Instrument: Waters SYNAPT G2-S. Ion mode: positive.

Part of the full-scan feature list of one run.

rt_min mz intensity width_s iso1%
8.11 158.955 1.8e2 18 -
8.13 118.020 2.8e2 8 -
8.13 413.271 2.5e2 5 -
8.13 138.955 1.3e2 13 -
8.13 131.079 1.1e2 19 -
8.15 174.144 3.6e2 16 -
8.15 271.112 3.2e2 9 -
8.15 241.067 2.7e2 9 -
8.15 131.944 1.8e2 22 -
8.15 429.245 1.7e2 40 -
8.15 156.883 9.2e1 13 -
8.17 181.103 2.3e2 10 -
8.17 199.144 1.3e2 27 -
8.19 153.085 1.9e2 28 -
8.19 199.090 1.6e2 9 -
8.19 193.156 1.3e2 9 -
8.24 265.138 2.1e2 17 -
8.26 97.956 3.1e2 8 -
8.26 240.088 2.7e2 12 -
8.26 345.189 2.5e2 14 -
8.26 393.184 2.1e2 9 -
8.26 176.925 1.5e2 13 -
8.28 429.252 1.6e2 6 -
8.28 222.122 1.3e2 18 -
8.28 480.292 9.2e1 11 -
8.30 284.236 2.5e2 13 -
8.31 156.036 4.3e2 11 -
8.31 98.977 3.5e2 4 -
8.31 105.947 2.2e2 6 -
8.31 261.127 2.0e2 19 -
8.31 161.054 1.8e2 8 -
8.31 258.883 1.4e2 30 -
8.33 190.928 4.2e2 24 -
8.33 209.923 2.7e2 38 -
8.33 180.076 2.2e2 14 -
8.34 255.154 3.1e2 10 -
8.34 251.017 2.9e2 5 -
8.34 237.141 8.2e1 11 -
8.36 172.971 3.0e2 27 -
8.36 197.124 3.0e2 25 -
